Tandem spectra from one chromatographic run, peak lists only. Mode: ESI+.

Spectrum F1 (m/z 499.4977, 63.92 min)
m/z | 481.3063 | 465.4917 | 490.1158 | 346.0865 | 355.3604 | 461.5600 | 211.0858
Relative intensity | 100 | 61 | 56 | 26 | 21 | 15 | 13

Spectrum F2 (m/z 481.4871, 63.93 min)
m/z | 427.4598 | 426.4758 | 407.4344 | 406.4510 | 425.4944 | 389.3826 | 388.4526 | 405.4789 | 428.4163 | 154.1487 | 139.0808 | 167.0795
Relative intensity | 100 | 39 | 15 | 8 | 4 | 4 | 2 | 1 | 1 | 1 | 1 | 1

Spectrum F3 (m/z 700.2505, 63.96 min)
m/z | 221.0838 | 225.0424 | 149.0446 | 239.0942 | 223.0804 | 299.0611 | 295.1026 | 222.0843 | 281.0506 | 227.0381 | 226.0424 | 301.0582 | 297.1003 | 241.0905
Relative intensity | 100 | 79 | 77 | 49 | 34 | 32 | 28 | 28 | 25 | 25 | 23 | 20 | 19 | 18

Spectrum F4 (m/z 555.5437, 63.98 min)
m/z | 537.4501 | 499.2314 | 495.4768 | 525.0524 | 271.2339 | 367.4470 | 467.3163 | 501.7040 | 281.3201 | 538.1696 | 283.3264 | 193.1124 | 307.2712 | 402.1372
Relative intensity | 100 | 78 | 62 | 55 | 55 | 51 | 49 | 47 | 39 | 33 | 23 | 22 | 20 | 19

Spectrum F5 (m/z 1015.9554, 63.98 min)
m/z | 998.0250 | 708.4381 | 630.5688 | 955.7375 | 629.5183 | 428.4295 | 429.1226 | 997.0438 | 734.6162 | 389.2693 | 999.0839 | 983.8777 | 631.5784 | 704.6909
Relative intensity | 100 | 69 | 57 | 46 | 37 | 35 | 34 | 31 | 28 | 26 | 25 | 20 | 20 | 20

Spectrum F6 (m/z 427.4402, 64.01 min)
m/z | 329.3482 | 407.4395 | 300.3647 | 315.3638 | 286.2891 | 287.2606 | 231.2413 | 314.3887 | 342.3515 | 272.2186 | 343.3071 | 328.3456 | 273.3283 | 357.3073
Relative intensity | 100 | 96 | 77 | 65 | 63 | 61 | 48 | 48 | 43 | 42 | 41 | 41 | 40 | 35

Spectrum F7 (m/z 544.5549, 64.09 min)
m/z | 489.2720 | 175.1686 | 354.1474 | 526.3445 | 498.1456 | 471.5491 | 317.2539 | 527.3580 | 237.1982 | 447.1982 | 465.5385 | 279.0732 | 435.5097 | 359.0988
Relative intensity | 100 | 73 | 60 | 53 | 47 | 45 | 40 | 38 | 31 | 20 | 18 | 17 | 17 | 11

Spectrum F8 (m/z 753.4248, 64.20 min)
m/z | 379.3485 | 736.3020 | 361.3572 | 339.9741 | 734.7349 | 265.2788
Relative intensity | 100 | 37 | 33 | 18 | 3 | 1

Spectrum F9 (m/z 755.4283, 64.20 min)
m/z | 738.5278 | 381.4187 | 737.7405 | 340.0625 | 380.4024 | 697.5354 | 363.3838 | 573.8194 | 361.3964 | 342.0460 | 747.1866 | 695.6899 | 712.6396 | 341.3295
Relative intensity | 100 | 87 | 64 | 39 | 37 | 37 | 34 | 33 | 32 | 27 | 21 | 17 | 15 | 13

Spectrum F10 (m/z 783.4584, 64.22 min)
m/z | 184.0728 | 185.0767 | 146.9818 | 600.5054 | 264.2700 | 124.9998 | 578.5366 | 361.0631 | 96.9969 | 699.2964 | 598.5739 | 106.8452 | 118.9399 | 504.4465
Relative intensity | 100 | 14 | 12 | 4 | 4 | 4 | 3 | 2 | 2 | 2 | 2 | 2 | 2 | 2

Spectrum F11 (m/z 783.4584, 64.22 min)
m/z | 724.6538 | 603.8745 | 184.0512 | 600.7109 | 740.7140 | 602.9730 | 621.5296 | 725.6458 | 765.6687 | 685.9868 | 185.0426 | 591.7285 | 575.5360 | 651.7894
Relative intensity | 100 | 26 | 22 | 20 | 19 | 13 | 11 | 9 | 8 | 7 | 7 | 6 | 5 | 4

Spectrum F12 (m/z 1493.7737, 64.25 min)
m/z | 274.9686 | 597.4864 | 623.5007 | 311.2574 | 256.9578 | 337.2722 | 95.0854 | 203.1779 | 176.9919 | 91.0540 | 93.0698 | 119.0854 | 121.1010 | 105.0701
Relative intensity | 100 | 18 | 17 | 15 | 14 | 12 | 5 | 5 | 4 | 4 | 4 | 4 | 4 | 3

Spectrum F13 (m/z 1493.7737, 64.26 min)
m/z | 897.4889 | 871.4491 | 623.5114 | 597.5049 | 879.4841 | 853.4558 | 921.3828 | 847.3699 | 895.5415 | 872.4807 | 873.6340 | 337.2920 | 311.2480 | 898.5933
Relative intensity | 100 | 96 | 27 | 21 | 6 | 5 | 4 | 3 | 3 | 3 | 3 | 2 | 2 | 2

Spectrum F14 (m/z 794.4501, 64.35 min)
m/z | 614.7092 | 632.6885 | 264.2600 | 616.7310 | 602.6619 | 751.8340 | 653.5469 | 697.4983 | 435.1779 | 615.4790 | 750.4502 | 235.0980 | 674.7184 | 696.7657
Relative intensity | 100 | 61 | 55 | 21 | 19 | 13 | 6 | 3 | 3 | 3 | 3 | 2 | 2 | 2

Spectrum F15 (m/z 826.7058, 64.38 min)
m/z | 767.7222 | 646.8407 | 808.9354 | 664.8831 | 809.8640 | 685.5775 | 673.6951 | 645.7407 | 662.7192 | 697.7505 | 784.6243 | 588.6443 | 766.6609 | 565.3558
Relative intensity | 100 | 70 | 54 | 21 | 20 | 17 | 15 | 14 | 12 | 12 | 11 | 11 | 10 | 8

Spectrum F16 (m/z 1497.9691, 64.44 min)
m/z | 874.6265 | 898.6128 | 900.4414 | 875.5464 | 873.5551 | 899.5742 | 600.5588 | 1481.1989 | 901.5400 | 626.6134 | 1454.8834 | 623.5114 | 897.5686 | 599.5701
Relative intensity | 100 | 92 | 60 | 57 | 50 | 47 | 30 | 26 | 22 | 22 | 20 | 20 | 18 | 18

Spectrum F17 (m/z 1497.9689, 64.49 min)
m/z | 898.5634 | 874.5991 | 873.4968 | 897.5533 | 899.5524 | 872.5402 | 900.5208 | 875.5211 | 871.5756 | 624.5287 | 599.5608 | 600.4896 | 623.5884 | 901.5764
Relative intensity | 100 | 84 | 83 | 73 | 66 | 39 | 38 | 30 | 25 | 24 | 21 | 17 | 16 | 16

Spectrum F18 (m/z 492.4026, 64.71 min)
m/z | 406.2309 | 393.4523 | 457.7949 | 449.3428 | 475.7475 | 447.0766 | 340.1685 | 282.1980 | 455.8110
Relative intensity | 100 | 62 | 58 | 45 | 34 | 32 | 32 | 32 | 30

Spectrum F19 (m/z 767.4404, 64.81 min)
m/z | 669.5125 | 749.6490 | 587.6892 | 626.4996 | 605.6412 | 485.4025 | 627.7192 | 305.2489 | 704.5538 | 569.7041 | 647.5990 | 724.5033 | 586.6595 | 696.5259
Relative intensity | 100 | 92 | 63 | 63 | 28 | 19 | 18 | 13 | 12 | 11 | 11 | 11 | 10 | 9

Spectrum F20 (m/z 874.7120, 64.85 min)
m/z | 184.0596 | 184.9808 | 185.9720 | 609.5876 | 689.8269 | 856.5293 | 691.7715 | 610.6040 | 733.5846 | 523.4276
Relative intensity | 100 | 20 | 9 | 5 | 4 | 3 | 2 | 2 | 1 | 1

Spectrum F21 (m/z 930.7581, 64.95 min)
m/z | 930.7582 | 912.0851 | 912.9894 | 870.2953 | 703.0382 | 435.7261 | 871.6921 | 715.7030 | 900.9042 | 422.4077 | 347.0413 | 759.6066 | 847.7169 | 913.7172
Relative intensity | 100 | 8 | 5 | 4 | 3 | 2 | 2 | 2 | 2 | 2 | 2 | 2 | 2 | 2

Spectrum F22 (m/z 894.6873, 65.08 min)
m/z | 146.9814 | 689.6424 | 711.6240 | 184.0728 | 95.0854 | 467.2521 | 109.1010 | 97.1010 | 265.2520 | 135.1165 | 121.1010 | 123.1165 | 111.1167 | 553.3637
Relative intensity | 100 | 18 | 13 | 10 | 7 | 5 | 4 | 3 | 3 | 3 | 2 | 2 | 2 | 2

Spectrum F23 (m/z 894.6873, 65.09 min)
m/z | 835.6552 | 711.6476 | 836.6914 | 712.5217 | 621.7191 | 876.1180 | 689.7363 | 590.4283
Relative intensity | 100 | 19 | 5 | 2 | 2 | 2 | 2 | 1

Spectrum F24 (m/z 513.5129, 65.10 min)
m/z | 495.4661 | 205.2512 | 431.4762 | 237.1822 | 307.2617 | 506.8694 | 341.2640 | 490.1844 | 511.2657 | 275.2507 | 469.2155
Relative intensity | 100 | 82 | 77 | 68 | 60 | 48 | 39 | 39 | 29 | 20 | 14

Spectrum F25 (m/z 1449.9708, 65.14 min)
m/z | 874.5549 | 848.6078 | 873.6198 | 876.5928 | 849.5913 | 847.5505 | 1432.1508 | 875.4642 | 877.6223 | 850.6744 | 576.5479 | 601.5587 | 575.6814 | 574.6855
Relative intensity | 100 | 89 | 80 | 54 | 50 | 45 | 45 | 33 | 32 | 28 | 26 | 24 | 22 | 21

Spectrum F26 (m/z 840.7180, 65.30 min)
m/z | 822.7788 | 655.7374 | 777.9415 | 738.7836 | 678.8519 | 831.5109 | 654.2076 | 677.6962 | 742.7145 | 782.5715 | 753.6039 | 581.7565 | 455.4761 | 642.7654
Relative intensity | 100 | 85 | 30 | 29 | 26 | 24 | 23 | 22 | 22 | 19 | 17 | 16 | 14 | 13

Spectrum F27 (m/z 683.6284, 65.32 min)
m/z | 665.6426 | 429.1570 | 578.6072 | 666.6647 | 384.3255 | 410.3467 | 409.3782 | 383.3583 | 355.1185 | 341.0788 | 311.2377 | 397.4422 | 480.5834 | 577.7213
Relative intensity | 100 | 89 | 73 | 54 | 44 | 36 | 29 | 26 | 18 | 18 | 12 | 10 | 7 | 7

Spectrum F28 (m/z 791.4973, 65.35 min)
m/z | 612.6476 | 264.2357 | 630.7325 | 614.7773 | 651.5641 | 764.5391 | 749.5757 | 366.3921 | 507.9432 | 738.8829 | 774.7808 | 652.7270 | 620.3446 | 352.4082
Relative intensity | 100 | 64 | 29 | 17 | 12 | 12 | 11 | 9 | 9 | 8 | 8 | 7 | 7 | 6

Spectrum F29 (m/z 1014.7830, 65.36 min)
m/z | 630.5203 | 532.5438 | 282.2785 | 310.3097 | 385.2729 | 279.2675 | 307.2988 | 95.0854 | 612.5107 | 93.0696 | 121.1009 | 91.0542 | 107.0853 | 131.0851
Relative intensity | 100 | 75 | 27 | 26 | 14 | 6 | 6 | 5 | 5 | 5 | 4 | 4 | 4 | 3

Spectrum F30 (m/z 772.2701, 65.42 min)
m/z | 221.0837 | 225.0422 | 149.0446 | 239.0941 | 299.0609 | 281.0501 | 295.1028 | 167.0548 | 355.0696 | 184.0730 | 369.1251 | 207.0301 | 628.4627 | 529.3445
Relative intensity | 100 | 74 | 61 | 40 | 31 | 28 | 18 | 11 | 9 | 9 | 6 | 4 | 3 | 3

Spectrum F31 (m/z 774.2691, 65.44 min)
m/z | 756.1661 | 756.8599 | 521.2250 | 310.3287 | 296.0628 | 729.6873 | 292.2141 | 306.3503 | 731.5559 | 711.7874 | 674.5175 | 263.1014 | 672.3892 | 534.3699
Relative intensity | 100 | 61 | 35 | 31 | 30 | 28 | 28 | 28 | 26 | 23 | 22 | 15 | 15 | 14

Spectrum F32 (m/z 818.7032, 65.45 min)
m/z | 800.8362 | 565.1906 | 720.4562 | 552.6543 | 371.1923 | 478.4019 | 567.6603 | 677.5444 | 748.5367 | 622.2751 | 564.1796 | 578.6771
Relative intensity | 100 | 36 | 26 | 23 | 21 | 16 | 15 | 15 | 15 | 14 | 14 | 12

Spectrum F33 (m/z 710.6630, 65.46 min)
m/z | 665.5010 | 693.6812 | 521.5261 | 493.5774 | 692.9602 | 283.2183 | 465.5051 | 437.4501 | 311.3148 | 255.2459 | 409.4268 | 479.5529 | 451.4557 | 507.4104
Relative intensity | 100 | 90 | 35 | 35 | 30 | 25 | 23 | 22 | 20 | 17 | 16 | 15 | 14 | 13

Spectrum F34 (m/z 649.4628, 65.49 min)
m/z | 442.3166 | 443.3278 | 593.4536 | 441.3430 | 592.4957 | 386.2526 | 363.3380 | 348.1698 | 387.3218 | 385.2454 | 349.1778 | 347.2894
Relative intensity | 100 | 98 | 52 | 32 | 15 | 12 | 8 | 7 | 7 | 5 | 4 | 3

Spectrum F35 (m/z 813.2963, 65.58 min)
m/z | 755.3547 | 207.9974 | 184.0729 | 606.5530 | 715.4550 | 628.5234 | 185.0752 | 120.9660 | 754.3519 | 151.0965
Relative intensity | 100 | 17 | 14 | 4 | 3 | 2 | 2 | 2 | 1 | 1

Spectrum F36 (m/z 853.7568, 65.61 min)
m/z | 164.0078 | 712.6259 | 690.6457 | 120.9658 | 292.2988 | 293.3017 | 184.0732 | 278.2814 | 279.2847 | 109.1011 | 810.5898 | 413.1385 | 278.9411 | 597.4879
Relative intensity | 100 | 78 | 77 | 70 | 61 | 27 | 17 | 13 | 12 | 12 | 11 | 9 | 9 | 9

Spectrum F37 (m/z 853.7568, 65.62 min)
m/z | 810.7218 | 673.7029 | 712.7185 | 835.8936 | 691.7568 | 597.6210 | 672.7706 | 646.8717 | 790.8362 | 645.5889 | 675.8408 | 836.7616 | 817.8075 | 523.4767
Relative intensity | 100 | 75 | 54 | 49 | 43 | 35 | 22 | 21 | 21 | 19 | 17 | 17 | 11 | 11

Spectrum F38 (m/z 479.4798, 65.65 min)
m/z | 425.4286 | 405.4261 | 407.4837 | 387.4600 | 389.4019 | 426.4093 | 223.1795 | 461.4208 | 153.1281 | 251.2663 | 209.2044 | 237.1786 | 195.1626 | 265.2271
Relative intensity | 100 | 17 | 4 | 4 | 3 | 2 | 1 | 1 | 1 | 1 | 1 | 1 | 1 | 1

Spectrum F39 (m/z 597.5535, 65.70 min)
m/z | 311.2288 | 487.2678 | 365.1829 | 187.1341 | 343.2766 | 541.4203 | 233.0765 | 309.3138 | 203.1367 | 171.1043 | 470.0200 | 473.5293 | 345.0115 | 312.3860
Relative intensity | 100 | 5 | 4 | 4 | 4 | 4 | 3 | 3 | 3 | 3 | 3 | 2 | 2 | 2

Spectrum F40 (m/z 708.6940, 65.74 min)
m/z | 551.3274 | 495.2648 | 607.3898 | 663.4513 | 264.2672 | 439.1988 | 184.0727 | 603.5438 | 201.8878 | 501.0130 | 307.6760 | 295.9801 | 204.2168 | 244.8287
Relative intensity | 100 | 81 | 57 | 11 | 4 | 4 | 3 | 2 | 2 | 2 | 2 | 2 | 1 | 1

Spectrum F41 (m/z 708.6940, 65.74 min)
m/z | 664.5055 | 691.5858 | 663.5756 | 690.5504 | 653.2090 | 589.6676 | 452.4144 | 665.5183 | 650.4860 | 666.5193 | 352.4272 | 608.5648 | 482.5374 | 409.2321
Relative intensity | 100 | 15 | 13 | 8 | 7 | 6 | 6 | 4 | 4 | 4 | 3 | 3 | 2 | 2

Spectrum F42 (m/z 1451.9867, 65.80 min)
m/z | 850.6174 | 851.5947 | 876.6123 | 849.4993 | 877.7034 | 875.5627 | 603.6951 | 901.6838 | 852.5725 | 576.5233 | 900.7471 | 1392.2246 | 816.7246 | 1434.3370
Relative intensity | 100 | 72 | 67 | 57 | 55 | 53 | 32 | 26 | 25 | 23 | 23 | 21 | 21 | 19

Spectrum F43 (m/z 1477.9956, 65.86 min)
m/z | 900.6025 | 851.5770 | 902.5284 | 879.5922 | 874.5581 | 852.5630 | 901.5847 | 873.7100 | 627.4932 | 899.5862 | 877.8474 | 878.5547 | 854.5591 | 875.7405
Relative intensity | 100 | 79 | 75 | 66 | 65 | 57 | 56 | 54 | 49 | 42 | 37 | 29 | 29 | 23

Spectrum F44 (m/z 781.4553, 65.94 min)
m/z | 407.3784 | 764.3219 | 389.4723 | 339.9942 | 762.9688 | 393.4229 | 722.6373 | 408.7633 | 390.1426 | 307.3196 | 293.3430 | 640.7162 | 305.2990 | 683.5446
Relative intensity | 100 | 47 | 31 | 15 | 5 | 3 | 2 | 2 | 2 | 2 | 2 | 2 | 2 | 2

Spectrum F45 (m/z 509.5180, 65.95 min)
m/z | 455.5118 | 454.5188 | 435.5008 | 434.4742 | 453.7330 | 417.5035 | 419.4921 | 125.0633 | 436.4449
Relative intensity | 100 | 38 | 18 | 9 | 6 | 5 | 2 | 1 | 1

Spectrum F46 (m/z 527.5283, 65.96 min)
m/z | 509.5003 | 518.9673 | 499.5354 | 480.3943 | 485.3753 | 523.4106 | 473.3965 | 467.2660 | 491.6992 | 471.2908 | 191.1795 | 377.2572
Relative intensity | 100 | 14 | 11 | 8 | 8 | 8 | 8 | 6 | 5 | 5 | 4 | 4

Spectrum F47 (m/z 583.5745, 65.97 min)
m/z | 527.1275 | 565.4237 | 566.5738 | 476.7418 | 486.2961 | 254.2631 | 511.5920 | 458.2065 | 269.2646 | 570.2372 | 526.2708 | 370.3661 | 577.4634 | 349.3649
Relative intensity | 100 | 77 | 70 | 65 | 59 | 49 | 45 | 43 | 40 | 35 | 34 | 34 | 31 | 30

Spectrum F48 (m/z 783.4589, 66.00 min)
m/z | 409.4720 | 766.5524 | 407.4987 | 408.4307 | 389.4177 | 765.6724 | 764.5315 | 340.0632 | 390.4538 | 724.6602 | 341.0022 | 342.0203 | 184.0056 | 767.5851
Relative intensity | 100 | 98 | 95 | 44 | 34 | 30 | 13 | 13 | 10 | 9 | 8 | 6 | 5 | 5

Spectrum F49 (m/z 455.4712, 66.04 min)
m/z | 357.3532 | 273.2837 | 356.3448 | 413.4208 | 301.2968 | 371.3925 | 272.3402 | 435.6990 | 178.1956 | 199.2073 | 313.2888 | 191.0241 | 308.3617 | 220.1594
Relative intensity | 100 | 87 | 69 | 61 | 55 | 51 | 46 | 41 | 40 | 35 | 34 | 30 | 30 | 28

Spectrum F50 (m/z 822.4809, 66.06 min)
m/z | 724.7063 | 790.6512 | 807.9000 | 642.9567 | 761.8191 | 805.9174 | 763.5769 | 579.6219 | 804.9808 | 756.6567
Relative intensity | 100 | 97 | 91 | 80 | 64 | 48 | 40 | 35 | 34 | 15

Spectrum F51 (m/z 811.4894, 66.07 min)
m/z | 631.6505 | 184.0028 | 649.6729 | 713.4679 | 752.6138 | 630.5715 | 768.7184 | 793.7573 | 185.0198 | 628.6512 | 767.8217 | 633.7148 | 648.6888 | 674.5662
Relative intensity | 100 | 64 | 50 | 45 | 39 | 38 | 26 | 18 | 12 | 11 | 10 | 9 | 6 | 4

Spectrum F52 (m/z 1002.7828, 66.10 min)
m/z | 907.0522 | 985.1205 | 984.1573 | 948.9865 | 975.5717 | 943.2180 | 501.9681 | 780.8108 | 536.7017 | 769.8490 | 972.8954 | 860.8173 | 957.0050 | 838.5754
Relative intensity | 100 | 99 | 97 | 79 | 73 | 69 | 67 | 67 | 61 | 58 | 57 | 47 | 45 | 35

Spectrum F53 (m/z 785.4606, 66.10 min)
m/z | 766.3563 | 391.4526 | 767.8339 | 701.2738 | 479.4878 | 249.2108 | 345.3536 | 744.8302 | 409.3803 | 726.7144 | 358.1917 | 293.2195 | 768.5385 | 342.0008
Relative intensity | 100 | 98 | 88 | 79 | 78 | 54 | 53 | 47 | 44 | 37 | 31 | 29 | 17 | 13

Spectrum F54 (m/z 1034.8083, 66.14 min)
m/z | 627.6141 | 1016.0017 | 1010.4816 | 905.4891 | 628.7531 | 341.2220 | 693.2595 | 987.6097 | 997.6078 | 1018.1138 | 978.3314 | 936.9644 | 1006.2595 | 429.3750
Relative intensity | 100 | 22 | 6 | 6 | 5 | 5 | 5 | 5 | 5 | 4 | 4 | 4 | 4 | 3

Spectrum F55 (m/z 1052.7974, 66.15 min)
m/z | 766.7404 | 993.7858 | 869.9402 | 993.0967 | 1035.0140 | 748.6984 | 893.0872 | 911.8085 | 455.6915 | 868.7445 | 977.9735 | 991.3026 | 739.3888 | 639.4734
Relative intensity | 100 | 82 | 55 | 40 | 39 | 28 | 24 | 22 | 22 | 22 | 19 | 19 | 18 | 18

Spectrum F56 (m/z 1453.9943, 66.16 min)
m/z | 876.5518 | 850.2529 | 877.5531 | 875.4706 | 577.6757 | 603.5715 | 1436.2523 | 902.6700 | 1417.4977 | 879.8689 | 605.8544 | 851.5891 | 576.6512 | 1315.7780
Relative intensity | 100 | 74 | 70 | 54 | 49 | 39 | 35 | 35 | 32 | 29 | 28 | 25 | 22 | 21

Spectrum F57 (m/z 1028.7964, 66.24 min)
m/z | 997.9353 | 971.7864 | 998.9309 | 668.9729 | 934.9104 | 972.7435 | 374.2746 | 973.7268 | 510.8714 | 1009.6787 | 750.7096 | 969.2341 | 926.7550 | 709.3871
Relative intensity | 100 | 88 | 79 | 62 | 59 | 57 | 54 | 53 | 51 | 47 | 43 | 43 | 39 | 38

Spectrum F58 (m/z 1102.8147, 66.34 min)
m/z | 1046.8389 | 1043.9175 | 1042.6582 | 1085.1243 | 933.9648 | 561.6049 | 828.2330 | 792.7742 | 991.1687 | 550.3601 | 901.1382 | 819.8809 | 352.2603 | 468.4438
Relative intensity | 100 | 84 | 66 | 56 | 47 | 37 | 32 | 31 | 28 | 26 | 25 | 23 | 22 | 21

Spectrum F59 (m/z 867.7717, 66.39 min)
m/z | 687.6438 | 705.8020 | 849.8721 | 809.8284 | 688.8402 | 704.8547 | 689.8000 | 851.1315 | 675.7762 | 781.7738 | 830.1317 | 793.8365 | 321.3565 | 320.3494
Relative intensity | 100 | 36 | 14 | 9 | 7 | 7 | 4 | 4 | 3 | 2 | 2 | 2 | 2 | 2

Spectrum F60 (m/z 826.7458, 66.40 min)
m/z | 808.9493 | 809.7346 | 553.6877 | 708.5967 | 489.3621 | 763.9207 | 562.4727 | 249.2047 | 507.6927 | 487.4103 | 228.9856 | 483.3312 | 323.1843 | 674.4609
Relative intensity | 100 | 26 | 20 | 19 | 19 | 17 | 17 | 17 | 16 | 16 | 16 | 14 | 13 | 13

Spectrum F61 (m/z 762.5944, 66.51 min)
m/z | 184.0194 | 184.9996 | 186.0244 | 744.7333 | 478.4814 | 577.5528 | 621.6841 | 719.5837 | 394.6641 | 506.4106 | 745.7206
Relative intensity | 100 | 6 | 3 | 2 | 2 | 2 | 2 | 1 | 1 | 1 | 1

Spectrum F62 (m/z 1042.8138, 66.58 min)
m/z | 658.5518 | 560.5756 | 310.3098 | 385.2728 | 640.5415 | 578.5854 | 542.5662 | 307.2986 | 91.0541 | 93.0698 | 392.2922 | 121.1008 | 95.0854 | 131.0853
Relative intensity | 100 | 79 | 18 | 15 | 5 | 5 | 3 | 2 | 2 | 2 | 2 | 1 | 1 | 1

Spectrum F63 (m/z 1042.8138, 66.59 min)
m/z | 658.5532 | 1024.8534 | 635.7876 | 385.3099 | 809.7733 | 423.1046 | 965.0258 | 740.8920 | 918.8855 | 659.2411 | 443.2699 | 791.5244 | 775.4866 | 578.8606
Relative intensity | 100 | 68 | 21 | 9 | 7 | 7 | 6 | 5 | 5 | 4 | 4 | 3 | 3 | 3

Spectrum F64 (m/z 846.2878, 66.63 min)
m/z | 221.0837 | 225.0423 | 149.0445 | 239.0941 | 299.0609 | 295.1026 | 281.0503 | 184.0729 | 167.0551 | 355.0696 | 369.1201 | 207.0319 | 209.0108 | 313.1114
Relative intensity | 100 | 80 | 54 | 47 | 34 | 32 | 27 | 21 | 15 | 10 | 7 | 5 | 5 | 5

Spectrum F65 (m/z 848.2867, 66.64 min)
m/z | 221.0837 | 225.0423 | 149.0446 | 239.0941 | 299.0608 | 281.0504 | 222.0836 | 295.1021 | 223.0796 | 167.0551 | 226.0421 | 301.0584 | 227.0362 | 300.0606
Relative intensity | 100 | 62 | 62 | 43 | 27 | 23 | 21 | 19 | 16 | 14 | 13 | 12 | 12 | 10

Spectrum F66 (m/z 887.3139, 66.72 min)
m/z | 868.9913 | 184.0050 | 869.8478 | 850.7677 | 830.4946 | 574.5753 | 701.4430 | 457.4096 | 862.6433 | 800.1128 | 828.9169 | 630.7004 | 631.3098 | 825.7076
Relative intensity | 100 | 73 | 69 | 34 | 23 | 21 | 19 | 19 | 19 | 18 | 17 | 17 | 17 | 16

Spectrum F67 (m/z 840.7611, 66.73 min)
m/z | 712.6292 | 823.8340 | 742.6224 | 549.5776 | 822.7322 | 474.4024 | 782.3975 | 655.5455 | 578.6106 | 821.7354 | 292.2768 | 207.8728
Relative intensity | 100 | 94 | 82 | 78 | 77 | 52 | 50 | 49 | 40 | 38 | 27 | 19

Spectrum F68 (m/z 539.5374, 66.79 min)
m/z | 521.6088 | 467.5651 | 483.1716 | 466.3776 | 468.1883 | 394.4051 | 311.2676 | 371.2555 | 326.0629 | 193.1517 | 231.1512 | 309.2455
Relative intensity | 100 | 36 | 11 | 7 | 6 | 5 | 4 | 4 | 4 | 3 | 3 | 3

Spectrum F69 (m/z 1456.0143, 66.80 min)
m/z | 851.5836 | 880.8024 | 879.6803 | 852.6078 | 878.6716 | 877.7328 | 853.6704 | 849.5513 | 850.5576 | 833.5990 | 576.7680 | 602.6644 | 606.7228 | 1427.7195
Relative intensity | 100 | 55 | 52 | 52 | 25 | 25 | 23 | 21 | 19 | 19 | 18 | 17 | 16 | 15

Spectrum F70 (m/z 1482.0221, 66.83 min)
m/z | 879.6210 | 878.5402 | 877.5684 | 876.5150 | 604.5848 | 605.6637 | 880.4331 | 602.5497 | 603.7098 | 875.5901 | 601.5275 | 881.6270 | 1464.2896 | 862.0642
Relative intensity | 100 | 71 | 70 | 54 | 32 | 30 | 30 | 29 | 24 | 22 | 15 | 12 | 9 | 9

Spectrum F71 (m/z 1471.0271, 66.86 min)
m/z | 1471.0469 | 1414.8632 | 873.5331 | 1415.9297 | 1454.1832 | 921.5107 | 867.4946 | 874.5880 | 843.5127 | 898.3099 | 871.5396 | 1452.8245 | 851.5015 | 827.6216
Relative intensity | 100 | 43 | 36 | 35 | 23 | 22 | 20 | 20 | 19 | 19 | 17 | 16 | 14 | 14

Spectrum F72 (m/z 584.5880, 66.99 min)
m/z | 451.4807 | 567.4196 | 437.5292 | 171.0697 | 566.5757 | 423.4265 | 185.2234 | 568.6448 | 452.2949 | 539.0623 | 543.4191 | 311.3618 | 227.2363 | 385.0972
Relative intensity | 100 | 38 | 31 | 24 | 19 | 16 | 10 | 4 | 4 | 3 | 3 | 2 | 2 | 2

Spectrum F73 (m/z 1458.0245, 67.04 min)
m/z | 1438.9731 | 869.5869 | 881.5453 | 1396.3766 | 1404.6687 | 1420.2513 | 726.7714 | 854.0526 | 1048.2736 | 818.6669 | 879.8944 | 704.4126 | 1398.3402 | 831.3832
Relative intensity | 100 | 97 | 97 | 97 | 96 | 96 | 88 | 82 | 76 | 73 | 70 | 61 | 58 | 58

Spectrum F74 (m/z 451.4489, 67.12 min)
m/z | 397.3997 | 451.4432 | 377.3914 | 379.3664 | 361.3690 | 359.3445 | 265.2356 | 279.3379 | 213.1717 | 177.1128 | 153.1473 | 398.2843 | 209.1894 | 125.0866
Relative intensity | 100 | 44 | 15 | 5 | 4 | 3 | 2 | 2 | 2 | 2 | 2 | 2 | 1 | 1

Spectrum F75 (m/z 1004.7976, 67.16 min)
m/z | 986.9967 | 943.7745 | 985.9667 | 989.2532 | 731.0425 | 908.9824 | 722.8086 | 944.8225 | 988.2206 | 800.4288 | 614.8719 | 935.1564 | 959.3132 | 648.7684
Relative intensity | 100 | 77 | 72 | 40 | 40 | 26 | 26 | 25 | 23 | 23 | 22 | 21 | 20 | 19

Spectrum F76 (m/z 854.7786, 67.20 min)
m/z | 836.9498 | 836.1093 | 748.2963 | 487.3479 | 649.5302 | 775.4541 | 823.1405 | 260.9097 | 184.1525 | 669.6555 | 600.2987 | 466.2733 | 644.7880 | 673.6750
Relative intensity | 100 | 93 | 85 | 72 | 66 | 62 | 62 | 61 | 59 | 54 | 51 | 46 | 45 | 36

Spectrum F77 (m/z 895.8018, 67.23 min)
m/z | 877.9532 | 878.9536 | 836.8975 | 888.5958 | 639.3590 | 498.4363 | 567.4811 | 811.0767 | 599.6176 | 812.7279 | 622.7255 | 431.1964 | 497.4287 | 821.7333
Relative intensity | 100 | 75 | 64 | 41 | 40 | 37 | 36 | 34 | 32 | 31 | 30 | 29 | 23 | 22

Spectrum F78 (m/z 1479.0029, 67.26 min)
m/z | 274.9683 | 603.5298 | 602.5203 | 604.5357 | 256.9583 | 605.5387 | 1297.6255 | 265.2513 | 601.5175 | 95.0852 | 275.9727 | 276.9731 | 135.1163 | 121.1010
Relative intensity | 100 | 27 | 19 | 19 | 11 | 8 | 8 | 8 | 8 | 6 | 6 | 4 | 4 | 4

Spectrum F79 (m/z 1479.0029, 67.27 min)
m/z | 877.5278 | 878.4962 | 876.5367 | 875.4857 | 603.5483 | 879.5100 | 602.5715 | 601.5445 | 604.5753 | 902.5319 | 852.4827 | 901.5409 | 851.5775 | 605.5707
Relative intensity | 100 | 85 | 85 | 63 | 36 | 27 | 26 | 25 | 21 | 12 | 12 | 9 | 8 | 8

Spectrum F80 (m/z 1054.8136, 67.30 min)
m/z | 995.8168 | 1036.7606 | 871.8673 | 971.9482 | 768.7815 | 526.5438 | 995.0325 | 694.5052 | 533.5369 | 628.6439 | 1026.0533 | 866.7072 | 913.8177 | 956.9688
Relative intensity | 100 | 31 | 25 | 20 | 18 | 18 | 17 | 12 | 10 | 8 | 7 | 6 | 5 | 4

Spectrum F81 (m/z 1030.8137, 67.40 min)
m/z | 1013.0380 | 970.6542 | 1024.3993 | 969.2122 | 1012.0271 | 1022.0250 | 603.6479 | 874.7083 | 613.7120 | 944.7427 | 993.3328 | 637.3149 | 952.2375 | 1001.0177
Relative intensity | 100 | 68 | 60 | 58 | 58 | 57 | 46 | 44 | 43 | 42 | 39 | 35 | 33 | 32

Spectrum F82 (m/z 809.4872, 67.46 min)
m/z | 435.4551 | 417.4996 | 792.4091 | 340.0943 | 791.2798 | 251.2143 | 452.5498 | 793.2671 | 277.3150 | 291.2748 | 239.1980 | 751.0283 | 781.2806 | 522.7380
Relative intensity | 100 | 39 | 33 | 14 | 2 | 2 | 2 | 2 | 2 | 2 | 1 | 1 | 1 | 1

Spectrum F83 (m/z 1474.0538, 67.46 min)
m/z | 274.9683 | 1298.3177 | 256.9590 | 603.5381 | 576.5036 | 278.9386 | 1158.6405 | 600.4699 | 432.3589 | 1136.4479 | 484.7780 | 1167.3392 | 950.2991 | 275.9717
Relative intensity | 100 | 16 | 15 | 12 | 12 | 9 | 9 | 8 | 7 | 7 | 7 | 7 | 7 | 6

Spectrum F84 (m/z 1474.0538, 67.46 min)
m/z | 899.5067 | 900.6163 | 872.5414 | 849.5002 | 850.5132 | 871.5172 | 851.5258 | 575.6260 | 897.4799 | 878.5607 | 898.5022 | 877.6193 | 576.4822 | 603.5785
Relative intensity | 100 | 98 | 95 | 83 | 71 | 69 | 50 | 50 | 45 | 44 | 42 | 41 | 36 | 33

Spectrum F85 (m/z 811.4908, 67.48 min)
m/z | 435.4750 | 437.4639 | 794.3561 | 436.4844 | 419.4357 | 184.0276 | 418.4776 | 713.5420 | 751.5413 | 631.7344 | 752.6088 | 340.0601 | 342.0754 | 793.0636
Relative intensity | 100 | 98 | 88 | 58 | 42 | 33 | 25 | 20 | 17 | 17 | 16 | 15 | 10 | 9

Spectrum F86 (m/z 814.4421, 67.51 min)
m/z | 814.4420 | 184.0727 | 673.5147 | 564.9250 | 473.2722 | 164.0087 | 651.5151 | 644.2093 | 719.9259 | 595.7308 | 228.7346 | 729.8129 | 384.0103 | 111.1054
Relative intensity | 100 | 62 | 31 | 7 | 7 | 7 | 7 | 6 | 6 | 6 | 5 | 5 | 5 | 5

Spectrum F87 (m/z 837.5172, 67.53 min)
m/z | 795.7017 | 791.6927 | 761.6803 | 557.9819 | 554.1537 | 572.8083 | 666.0991 | 820.9305 | 698.0668 | 204.1809 | 370.4457 | 691.8715 | 794.3112 | 658.9281
Relative intensity | 100 | 98 | 73 | 65 | 57 | 52 | 48 | 46 | 44 | 42 | 42 | 42 | 41 | 38

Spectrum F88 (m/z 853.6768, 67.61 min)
m/z | 794.7439 | 832.2893 | 433.6688 | 750.8732 | 627.8453 | 837.8127 | 714.2936 | 278.9548 | 835.6208 | 779.9469 | 579.7151
Relative intensity | 100 | 60 | 46 | 40 | 35 | 33 | 30 | 29 | 27 | 21 | 15

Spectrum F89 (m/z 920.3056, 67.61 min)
m/z | 221.0838 | 225.0424 | 149.0445 | 239.0943 | 299.0610 | 281.0504 | 295.1023 | 167.0550 | 355.0692 | 369.1206 | 209.0109 | 313.1126 | 227.0217 | 207.0318
Relative intensity | 100 | 83 | 59 | 50 | 41 | 31 | 26 | 15 | 11 | 10 | 5 | 5 | 5 | 4

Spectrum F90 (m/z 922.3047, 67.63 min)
m/z | 221.0836 | 225.0424 | 149.0445 | 239.0945 | 299.0607 | 281.0502 | 295.1025 | 222.0839 | 226.0422 | 223.0802 | 227.0381 | 167.0551 | 240.0954 | 301.0578
Relative intensity | 100 | 91 | 75 | 46 | 35 | 29 | 22 | 21 | 20 | 20 | 19 | 16 | 13 | 12

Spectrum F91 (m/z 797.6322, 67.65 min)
m/z | 797.6279 | 197.0759 | 198.1456 | 779.6925 | 715.7191 | 601.6661 | 613.6474 | 199.1057 | 423.4370 | 766.6631 | 643.5584 | 644.5244 | 701.6041 | 647.6347
Relative intensity | 100 | 12 | 7 | 5 | 4 | 4 | 4 | 3 | 2 | 2 | 2 | 2 | 2 | 2

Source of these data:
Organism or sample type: Mus musculus
Instrument: LTQ Orbitrap Velos
Strain: C57BL/6J
Extract: MPLEx chloroform/methanol, lipid phase
Material: brain cortex
Time: 4 days
Method: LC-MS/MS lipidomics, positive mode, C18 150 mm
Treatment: West Nile virus E218A mutant
Project: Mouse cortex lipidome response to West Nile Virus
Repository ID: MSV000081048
